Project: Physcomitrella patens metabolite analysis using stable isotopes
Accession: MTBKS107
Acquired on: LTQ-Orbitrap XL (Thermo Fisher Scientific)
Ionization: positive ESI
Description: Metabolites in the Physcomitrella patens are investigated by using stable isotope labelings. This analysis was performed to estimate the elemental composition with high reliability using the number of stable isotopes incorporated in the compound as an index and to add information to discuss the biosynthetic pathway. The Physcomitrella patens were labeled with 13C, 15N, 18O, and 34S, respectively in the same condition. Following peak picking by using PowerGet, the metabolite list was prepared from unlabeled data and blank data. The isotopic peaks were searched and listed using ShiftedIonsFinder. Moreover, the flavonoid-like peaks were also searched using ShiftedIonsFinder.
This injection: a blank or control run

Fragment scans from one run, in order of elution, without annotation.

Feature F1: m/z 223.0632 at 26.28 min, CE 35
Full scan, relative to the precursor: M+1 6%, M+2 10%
strong (>30%): 209.044
medium (5-30%): 183.974 211.076
weak (<5%): 207.162

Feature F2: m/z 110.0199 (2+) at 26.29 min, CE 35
strong (>30%): 89.617
medium (5-30%): 98.377

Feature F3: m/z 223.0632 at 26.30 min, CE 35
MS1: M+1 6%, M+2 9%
strong (>30%): 207.086
medium (5-30%): 208.052 209.058
weak (<5%): 183.023 210.080

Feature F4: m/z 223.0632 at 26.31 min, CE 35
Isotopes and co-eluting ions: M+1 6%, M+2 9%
strong (>30%): 208.060
medium (5-30%): 183.015 207.252 210.091
weak (<5%): 200.945 209.093

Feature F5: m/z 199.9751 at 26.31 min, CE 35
strong (>30%): 159.004
medium (5-30%): 74.147
weak (<5%): 100.072 176.856

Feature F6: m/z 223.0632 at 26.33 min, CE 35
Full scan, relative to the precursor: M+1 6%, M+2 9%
strong (>30%): 209.037
medium (5-30%): 211.030
weak (<5%): 183.097 183.994 207.102

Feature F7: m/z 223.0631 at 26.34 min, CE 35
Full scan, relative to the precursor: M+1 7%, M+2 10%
strong (>30%): 207.088
medium (5-30%): 208.126 209.056
weak (<5%): 182.906 210.057

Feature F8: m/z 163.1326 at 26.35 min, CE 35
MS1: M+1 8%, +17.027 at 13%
strong (>30%): 107.069
medium (5-30%): 88.992 101.088
weak (<5%): 135.128 145.135

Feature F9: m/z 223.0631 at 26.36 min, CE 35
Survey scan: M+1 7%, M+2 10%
strong (>30%): 208.102
medium (5-30%): 183.020 207.218 210.095
weak (<5%): 209.216

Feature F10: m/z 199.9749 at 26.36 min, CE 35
strong (>30%): 158.943
medium (5-30%): 74.101
weak (<5%): 100.053 176.871

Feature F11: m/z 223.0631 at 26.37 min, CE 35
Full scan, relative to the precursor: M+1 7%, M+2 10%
strong (>30%): 209.083
medium (5-30%): 211.144
weak (<5%): 182.988 184.060 207.081

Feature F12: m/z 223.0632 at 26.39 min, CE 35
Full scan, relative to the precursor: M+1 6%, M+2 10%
strong (>30%): 207.083
medium (5-30%): 208.123 209.076
weak (<5%): 183.026 210.008

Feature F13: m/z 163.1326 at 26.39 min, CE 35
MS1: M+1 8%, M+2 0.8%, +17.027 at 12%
strong (>30%): 107.074
medium (5-30%): 89.074 101.088
weak (<5%): 135.148 145.025

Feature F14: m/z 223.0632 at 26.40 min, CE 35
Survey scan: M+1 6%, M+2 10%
strong (>30%): 208.117
medium (5-30%): 183.038 207.243 210.027
weak (<5%): 200.825 209.110

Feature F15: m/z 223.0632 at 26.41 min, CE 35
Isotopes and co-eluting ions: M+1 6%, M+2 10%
strong (>30%): 209.060
medium (5-30%): 211.059
weak (<5%): 183.054 184.067 207.098

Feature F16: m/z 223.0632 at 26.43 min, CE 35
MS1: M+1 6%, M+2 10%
strong (>30%): 207.105
medium (5-30%): 208.141 209.051
weak (<5%): 183.112 210.155

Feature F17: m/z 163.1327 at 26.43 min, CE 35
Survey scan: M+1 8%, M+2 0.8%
strong (>30%): 89.031 107.044
medium (5-30%): 101.040 145.159
weak (<5%): 118.944 121.035 135.157

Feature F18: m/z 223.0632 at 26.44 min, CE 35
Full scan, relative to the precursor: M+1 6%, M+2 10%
strong (>30%): 208.083
medium (5-30%): 183.028 207.244 210.125
weak (<5%): 200.906 209.131

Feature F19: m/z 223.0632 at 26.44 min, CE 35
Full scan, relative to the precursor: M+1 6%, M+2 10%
strong (>30%): 209.084
medium (5-30%): 211.138
weak (<5%): 184.029 207.123

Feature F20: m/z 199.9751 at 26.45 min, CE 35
strong (>30%): 159.039
weak (<5%): 100.133 176.824

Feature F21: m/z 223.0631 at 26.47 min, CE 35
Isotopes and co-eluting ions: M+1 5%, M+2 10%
strong (>30%): 207.074
medium (5-30%): 208.076 209.067
weak (<5%): 183.104 210.062

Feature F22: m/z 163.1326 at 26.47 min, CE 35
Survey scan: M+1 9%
strong (>30%): 89.119 107.142
medium (5-30%): 101.036 145.102
weak (<5%): 135.148 141.990

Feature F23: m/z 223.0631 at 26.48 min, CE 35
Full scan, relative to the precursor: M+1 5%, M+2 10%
strong (>30%): 208.090
medium (5-30%): 182.950 207.101 210.141
weak (<5%): 200.946

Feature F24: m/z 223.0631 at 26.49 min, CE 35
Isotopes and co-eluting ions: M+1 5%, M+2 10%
strong (>30%): 209.043
medium (5-30%): 211.111
weak (<5%): 183.077 184.072 207.112

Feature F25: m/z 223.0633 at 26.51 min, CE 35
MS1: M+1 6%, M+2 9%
strong (>30%): 207.063
medium (5-30%): 208.098 209.073
weak (<5%): 183.102 210.058

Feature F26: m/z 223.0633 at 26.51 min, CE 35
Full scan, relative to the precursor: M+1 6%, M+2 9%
strong (>30%): 208.071
medium (5-30%): 183.056 210.062
weak (<5%): 209.081

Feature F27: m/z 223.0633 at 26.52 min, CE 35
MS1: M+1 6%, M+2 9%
strong (>30%): 209.088
medium (5-30%): 211.048
weak (<5%): 184.022 207.119

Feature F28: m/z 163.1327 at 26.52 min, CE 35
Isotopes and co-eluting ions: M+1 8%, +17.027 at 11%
strong (>30%): 107.121
medium (5-30%): 89.032 101.074 135.170 145.112
weak (<5%): 119.099 122.079 141.968 151.186 153.870

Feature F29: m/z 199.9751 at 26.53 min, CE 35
strong (>30%): 158.936
weak (<5%): 100.056 176.825

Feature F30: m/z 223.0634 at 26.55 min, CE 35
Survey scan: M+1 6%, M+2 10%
strong (>30%): 207.099
medium (5-30%): 208.152 209.054
weak (<5%): 183.065 210.129

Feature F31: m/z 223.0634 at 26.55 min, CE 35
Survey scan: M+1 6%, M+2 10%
strong (>30%): 208.062
medium (5-30%): 183.014 207.107 210.126
weak (<5%): 200.954 209.106

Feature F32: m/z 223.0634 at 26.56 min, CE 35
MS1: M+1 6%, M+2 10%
strong (>30%): 209.056
medium (5-30%): 211.122
weak (<5%): 184.053 207.163

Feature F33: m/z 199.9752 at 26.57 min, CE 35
strong (>30%): 158.980
medium (5-30%): 74.194
weak (<5%): 100.147 176.815

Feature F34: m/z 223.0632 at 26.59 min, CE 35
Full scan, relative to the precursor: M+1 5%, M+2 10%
strong (>30%): 207.069
medium (5-30%): 208.169 209.077
weak (<5%): 182.987 210.108

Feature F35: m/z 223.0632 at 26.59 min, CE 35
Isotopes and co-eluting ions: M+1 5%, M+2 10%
strong (>30%): 208.100
medium (5-30%): 182.993 207.108 210.041

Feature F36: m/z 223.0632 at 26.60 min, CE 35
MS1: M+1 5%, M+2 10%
strong (>30%): 209.044
medium (5-30%): 211.040
weak (<5%): 184.033 207.167 209.898

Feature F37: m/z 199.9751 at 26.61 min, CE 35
strong (>30%): 158.919
medium (5-30%): 74.083
weak (<5%): 176.943

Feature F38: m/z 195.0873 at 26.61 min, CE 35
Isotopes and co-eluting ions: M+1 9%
strong (>30%): 138.173 139.163 155.026
medium (5-30%): 175.192 178.144
weak (<5%): 89.023 151.091 152.139 173.017 187.200

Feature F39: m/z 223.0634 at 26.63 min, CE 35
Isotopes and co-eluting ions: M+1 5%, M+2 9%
strong (>30%): 207.079
medium (5-30%): 208.137 209.046
weak (<5%): 183.072 210.060

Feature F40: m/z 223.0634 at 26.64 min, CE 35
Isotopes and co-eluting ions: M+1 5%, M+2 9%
strong (>30%): 208.114
medium (5-30%): 183.027 210.045

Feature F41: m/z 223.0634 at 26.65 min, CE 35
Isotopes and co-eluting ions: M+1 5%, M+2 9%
strong (>30%): 209.083
medium (5-30%): 184.045 211.120
weak (<5%): 183.072 207.195

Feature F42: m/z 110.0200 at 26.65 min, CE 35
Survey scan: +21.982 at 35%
strong (>30%): 89.505 98.466
weak (<5%): 87.614

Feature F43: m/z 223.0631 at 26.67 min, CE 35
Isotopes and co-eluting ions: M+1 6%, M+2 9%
strong (>30%): 207.079
medium (5-30%): 208.068 209.077
weak (<5%): 182.994 210.054

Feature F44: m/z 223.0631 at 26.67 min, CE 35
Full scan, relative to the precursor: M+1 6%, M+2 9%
strong (>30%): 208.083
medium (5-30%): 183.001 207.259 210.047
weak (<5%): 200.967 209.068

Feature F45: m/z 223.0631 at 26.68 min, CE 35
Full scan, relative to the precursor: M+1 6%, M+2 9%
strong (>30%): 209.076
medium (5-30%): 211.045
weak (<5%): 183.025 184.102 207.122 210.214

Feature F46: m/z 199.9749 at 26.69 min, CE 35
strong (>30%): 158.964
medium (5-30%): 74.061
weak (<5%): 100.081 157.855 176.805

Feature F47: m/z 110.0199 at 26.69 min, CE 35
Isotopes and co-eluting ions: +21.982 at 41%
strong (>30%): 69.071 81.972 104.913
medium (5-30%): 95.069

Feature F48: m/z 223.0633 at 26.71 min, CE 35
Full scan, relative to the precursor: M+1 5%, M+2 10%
strong (>30%): 207.096
medium (5-30%): 208.040 209.030
weak (<5%): 182.950 210.091

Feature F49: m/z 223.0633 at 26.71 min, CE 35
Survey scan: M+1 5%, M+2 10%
strong (>30%): 208.057
medium (5-30%): 182.943 210.125
weak (<5%): 200.851 208.982

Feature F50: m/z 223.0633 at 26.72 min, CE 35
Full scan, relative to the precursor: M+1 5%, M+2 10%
strong (>30%): 209.050
medium (5-30%): 211.016
weak (<5%): 184.088 207.118

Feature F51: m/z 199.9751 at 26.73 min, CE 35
strong (>30%): 158.983
medium (5-30%): 74.097
weak (<5%): 176.897

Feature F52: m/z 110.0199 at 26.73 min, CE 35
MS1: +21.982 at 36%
strong (>30%): 89.595
medium (5-30%): 98.474
weak (<5%): 87.634

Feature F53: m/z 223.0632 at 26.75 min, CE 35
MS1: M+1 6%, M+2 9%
strong (>30%): 207.146
medium (5-30%): 208.167 209.039
weak (<5%): 183.093 210.078

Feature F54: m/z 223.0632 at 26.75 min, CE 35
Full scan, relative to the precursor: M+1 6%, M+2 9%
strong (>30%): 208.100
medium (5-30%): 182.948 210.080
weak (<5%): 200.901 209.099

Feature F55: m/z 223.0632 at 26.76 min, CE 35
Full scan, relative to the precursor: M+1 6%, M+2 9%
strong (>30%): 209.087
medium (5-30%): 211.068
weak (<5%): 183.195 184.115 207.101

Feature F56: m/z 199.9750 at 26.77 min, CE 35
strong (>30%): 158.987
medium (5-30%): 74.090
weak (<5%): 100.034 176.909

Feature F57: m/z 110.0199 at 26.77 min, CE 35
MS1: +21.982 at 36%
strong (>30%): 69.069 108.060
medium (5-30%): 93.110 102.939

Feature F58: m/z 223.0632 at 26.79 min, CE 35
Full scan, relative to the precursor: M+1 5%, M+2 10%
strong (>30%): 207.143
medium (5-30%): 208.148 209.030
weak (<5%): 182.969 210.119

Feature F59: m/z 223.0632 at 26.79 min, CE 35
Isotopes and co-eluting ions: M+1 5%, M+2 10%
strong (>30%): 208.119
medium (5-30%): 183.054 207.245 210.118

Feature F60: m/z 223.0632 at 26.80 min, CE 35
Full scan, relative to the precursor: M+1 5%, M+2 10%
strong (>30%): 209.069
medium (5-30%): 211.103
weak (<5%): 184.097 207.184

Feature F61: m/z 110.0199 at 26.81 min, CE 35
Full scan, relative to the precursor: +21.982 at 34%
strong (>30%): 105.025 108.019
medium (5-30%): 105.879

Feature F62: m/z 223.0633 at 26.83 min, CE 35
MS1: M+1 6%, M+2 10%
strong (>30%): 207.125
medium (5-30%): 208.127 209.092
weak (<5%): 183.083 210.043

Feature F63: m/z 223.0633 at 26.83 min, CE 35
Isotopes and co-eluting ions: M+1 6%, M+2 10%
strong (>30%): 208.079
medium (5-30%): 183.038 207.089 210.146

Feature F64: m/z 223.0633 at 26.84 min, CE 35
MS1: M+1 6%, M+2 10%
strong (>30%): 209.025
medium (5-30%): 211.025
weak (<5%): 184.032 207.148

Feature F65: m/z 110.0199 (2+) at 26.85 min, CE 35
strong (>30%): 89.739
medium (5-30%): 98.440
weak (<5%): 87.617

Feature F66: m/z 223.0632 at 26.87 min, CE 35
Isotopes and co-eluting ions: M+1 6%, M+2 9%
strong (>30%): 207.075
medium (5-30%): 208.096 209.039
weak (<5%): 183.077 209.993

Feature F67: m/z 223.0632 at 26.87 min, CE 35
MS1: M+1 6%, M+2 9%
strong (>30%): 208.011
medium (5-30%): 183.055 210.049
weak (<5%): 209.039

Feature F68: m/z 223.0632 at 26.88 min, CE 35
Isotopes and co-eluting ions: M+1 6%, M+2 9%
strong (>30%): 209.097
medium (5-30%): 211.084
weak (<5%): 183.191 184.082 207.207

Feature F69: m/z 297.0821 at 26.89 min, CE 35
strong (>30%): 281.119
medium (5-30%): 279.190
weak (<5%): 256.054 268.889

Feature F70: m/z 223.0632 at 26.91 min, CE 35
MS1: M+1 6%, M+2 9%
strong (>30%): 207.067
medium (5-30%): 208.091 209.115
weak (<5%): 183.005 210.022

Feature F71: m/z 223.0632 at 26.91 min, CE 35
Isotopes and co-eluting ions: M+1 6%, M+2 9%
strong (>30%): 208.105
medium (5-30%): 183.020 207.066 210.019
weak (<5%): 200.849

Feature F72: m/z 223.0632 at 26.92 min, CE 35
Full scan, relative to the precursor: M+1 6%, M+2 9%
strong (>30%): 209.079
medium (5-30%): 211.037
weak (<5%): 184.014 207.182 208.044

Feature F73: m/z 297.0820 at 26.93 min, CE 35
strong (>30%): 281.084
weak (<5%): 251.205 255.965 279.288

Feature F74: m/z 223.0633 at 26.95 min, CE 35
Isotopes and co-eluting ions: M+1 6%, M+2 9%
strong (>30%): 207.070
medium (5-30%): 208.129 209.105
weak (<5%): 183.046 210.067

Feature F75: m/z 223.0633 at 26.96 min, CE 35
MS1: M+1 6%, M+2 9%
strong (>30%): 208.095
medium (5-30%): 182.994 207.073 210.123
weak (<5%): 200.922 209.145

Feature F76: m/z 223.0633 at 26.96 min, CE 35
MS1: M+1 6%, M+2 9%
strong (>30%): 209.082
medium (5-30%): 210.971
weak (<5%): 183.072 184.151 207.216

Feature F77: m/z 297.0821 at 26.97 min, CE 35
strong (>30%): 281.154
medium (5-30%): 279.106
weak (<5%): 255.972

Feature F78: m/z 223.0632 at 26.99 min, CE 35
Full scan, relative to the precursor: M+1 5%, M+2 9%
strong (>30%): 207.118
medium (5-30%): 208.146 209.055
weak (<5%): 183.124 210.112

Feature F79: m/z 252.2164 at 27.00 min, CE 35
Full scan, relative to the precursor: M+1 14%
strong (>30%): 207.099
medium (5-30%): 210.971
weak (<5%): 176.117 207.872 224.282 228.804 234.171 235.277 236.119

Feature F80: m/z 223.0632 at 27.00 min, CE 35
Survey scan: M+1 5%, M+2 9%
strong (>30%): 208.099
medium (5-30%): 183.009 210.103

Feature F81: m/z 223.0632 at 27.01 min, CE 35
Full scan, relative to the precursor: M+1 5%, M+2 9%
strong (>30%): 209.060
medium (5-30%): 211.047
weak (<5%): 184.057 207.094

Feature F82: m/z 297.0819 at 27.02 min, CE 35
strong (>30%): 281.083
medium (5-30%): 279.244
weak (<5%): 251.106 255.925 261.048 269.042

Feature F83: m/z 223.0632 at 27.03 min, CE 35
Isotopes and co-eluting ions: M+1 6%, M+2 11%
strong (>30%): 207.107
medium (5-30%): 208.081 209.064
weak (<5%): 182.953 210.077

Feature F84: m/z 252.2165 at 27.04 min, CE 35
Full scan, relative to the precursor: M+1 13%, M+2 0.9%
strong (>30%): 207.124
weak (<5%): 211.110

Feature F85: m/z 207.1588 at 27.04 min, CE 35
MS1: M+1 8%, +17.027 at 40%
strong (>30%): 133.113 145.168 151.082 191.036
medium (5-30%): 89.070 192.106 192.995
weak (<5%): 101.091 118.919 179.114

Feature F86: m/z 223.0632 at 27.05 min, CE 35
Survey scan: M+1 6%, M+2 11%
strong (>30%): 208.095
medium (5-30%): 183.058 210.140
weak (<5%): 209.033

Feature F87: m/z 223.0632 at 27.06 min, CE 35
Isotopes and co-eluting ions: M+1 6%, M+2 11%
strong (>30%): 209.015
medium (5-30%): 211.057
weak (<5%): 183.225 184.004 207.172

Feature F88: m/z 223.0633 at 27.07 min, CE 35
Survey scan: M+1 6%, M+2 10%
strong (>30%): 207.090
medium (5-30%): 208.156 209.043
weak (<5%): 182.973 210.046

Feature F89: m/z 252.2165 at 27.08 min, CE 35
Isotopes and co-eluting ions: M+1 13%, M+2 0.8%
strong (>30%): 207.121
weak (<5%): 211.130

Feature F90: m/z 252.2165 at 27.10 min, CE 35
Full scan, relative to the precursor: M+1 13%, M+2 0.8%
strong (>30%): 207.221 208.229
medium (5-30%): 212.092 235.161
weak (<5%): 114.979 177.134 211.083 217.150 230.015 236.872

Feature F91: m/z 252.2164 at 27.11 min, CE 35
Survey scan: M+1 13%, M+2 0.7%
strong (>30%): 207.110
medium (5-30%): 208.130
weak (<5%): 174.999 211.018 233.185 235.055

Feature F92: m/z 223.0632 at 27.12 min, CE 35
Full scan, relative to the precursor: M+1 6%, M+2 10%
strong (>30%): 207.049
medium (5-30%): 209.067

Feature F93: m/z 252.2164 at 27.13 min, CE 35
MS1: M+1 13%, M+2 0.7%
strong (>30%): 208.115
medium (5-30%): 207.118 217.154 235.180
weak (<5%): 135.121 193.120 211.168 212.144 230.137 236.973

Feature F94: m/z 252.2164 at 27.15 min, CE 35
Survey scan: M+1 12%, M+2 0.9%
strong (>30%): 207.137
weak (<5%): 117.114 175.035 208.153 211.106 233.140 235.108

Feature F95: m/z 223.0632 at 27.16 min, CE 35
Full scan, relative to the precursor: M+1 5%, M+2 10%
strong (>30%): 207.081
medium (5-30%): 209.068

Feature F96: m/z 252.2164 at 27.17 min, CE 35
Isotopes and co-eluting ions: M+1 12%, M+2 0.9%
strong (>30%): 208.133
medium (5-30%): 207.094 212.080 217.242 235.104
weak (<5%): 119.103 139.050 175.163 177.169 211.024

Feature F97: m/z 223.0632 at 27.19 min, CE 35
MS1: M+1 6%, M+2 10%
strong (>30%): 207.068
medium (5-30%): 208.150 209.116
weak (<5%): 183.160 210.039

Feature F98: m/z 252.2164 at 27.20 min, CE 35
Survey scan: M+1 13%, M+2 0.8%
strong (>30%): 207.118
weak (<5%): 211.011 234.190 235.992

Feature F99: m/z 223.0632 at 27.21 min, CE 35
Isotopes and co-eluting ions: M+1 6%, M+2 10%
strong (>30%): 209.092
medium (5-30%): 211.007
weak (<5%): 184.138 207.121

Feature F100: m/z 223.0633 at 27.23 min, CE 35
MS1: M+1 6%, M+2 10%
strong (>30%): 207.133
medium (5-30%): 208.155 209.033
weak (<5%): 183.003 210.154

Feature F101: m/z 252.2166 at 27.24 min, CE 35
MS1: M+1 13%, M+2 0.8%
strong (>30%): 207.108
medium (5-30%): 210.951
weak (<5%): 228.800 234.270 236.128

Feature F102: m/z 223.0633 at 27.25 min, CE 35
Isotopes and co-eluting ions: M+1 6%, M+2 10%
strong (>30%): 208.066
medium (5-30%): 182.963 207.094 210.105
weak (<5%): 209.252

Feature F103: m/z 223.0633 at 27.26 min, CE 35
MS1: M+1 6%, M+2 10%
strong (>30%): 209.056
medium (5-30%): 211.074
weak (<5%): 184.090 207.160

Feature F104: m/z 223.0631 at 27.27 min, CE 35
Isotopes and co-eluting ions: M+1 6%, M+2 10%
strong (>30%): 207.124
medium (5-30%): 208.151 209.056
weak (<5%): 183.046 210.077

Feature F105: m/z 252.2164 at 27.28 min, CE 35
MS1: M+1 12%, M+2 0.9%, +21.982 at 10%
strong (>30%): 207.134
medium (5-30%): 211.110
weak (<5%): 151.184 228.879 234.174 235.966

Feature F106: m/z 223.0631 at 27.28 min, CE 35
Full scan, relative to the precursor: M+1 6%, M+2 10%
strong (>30%): 208.111
medium (5-30%): 182.999 210.128
weak (<5%): 209.221

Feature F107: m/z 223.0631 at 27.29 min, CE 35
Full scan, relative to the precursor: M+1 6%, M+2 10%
strong (>30%): 209.012
medium (5-30%): 211.095
weak (<5%): 183.962 207.085

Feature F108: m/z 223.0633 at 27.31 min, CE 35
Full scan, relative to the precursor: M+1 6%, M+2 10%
strong (>30%): 207.060
medium (5-30%): 208.106 209.068
weak (<5%): 183.096 210.012

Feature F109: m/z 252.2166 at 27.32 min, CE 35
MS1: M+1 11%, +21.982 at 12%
strong (>30%): 211.034
medium (5-30%): 176.182 209.091 224.116 228.872 234.033 235.167 236.228
weak (<5%): 118.024 163.140

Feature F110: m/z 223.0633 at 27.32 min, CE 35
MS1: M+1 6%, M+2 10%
strong (>30%): 208.124
medium (5-30%): 183.046 210.115
weak (<5%): 200.898 209.147

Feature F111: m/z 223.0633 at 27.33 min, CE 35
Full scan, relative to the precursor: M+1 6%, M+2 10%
strong (>30%): 209.073
medium (5-30%): 211.047
weak (<5%): 184.094 207.128

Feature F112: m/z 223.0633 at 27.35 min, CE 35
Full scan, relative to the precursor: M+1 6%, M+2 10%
strong (>30%): 207.106
medium (5-30%): 208.104 209.101
weak (<5%): 183.008 210.124

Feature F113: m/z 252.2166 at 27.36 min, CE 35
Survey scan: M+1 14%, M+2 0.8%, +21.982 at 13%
strong (>30%): 207.151
medium (5-30%): 211.058 234.171
weak (<5%): 117.011 191.989 216.241 229.053

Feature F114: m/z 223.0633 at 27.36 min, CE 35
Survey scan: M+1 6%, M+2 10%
strong (>30%): 208.079
medium (5-30%): 183.005 207.066 210.025
weak (<5%): 209.236

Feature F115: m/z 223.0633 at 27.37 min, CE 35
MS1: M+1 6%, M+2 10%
strong (>30%): 209.063
medium (5-30%): 211.031
weak (<5%): 183.166 184.105 207.216

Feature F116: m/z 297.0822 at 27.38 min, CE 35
strong (>30%): 281.078
medium (5-30%): 279.163
weak (<5%): 251.034 255.989

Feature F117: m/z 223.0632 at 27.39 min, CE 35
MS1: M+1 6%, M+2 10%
strong (>30%): 207.069
medium (5-30%): 208.146 209.095
weak (<5%): 183.121 210.017

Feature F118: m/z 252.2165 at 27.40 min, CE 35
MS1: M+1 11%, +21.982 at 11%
strong (>30%): 207.180
medium (5-30%): 210.956 234.189
weak (<5%): 117.099 117.925 145.163 206.192 224.134 228.998 236.049
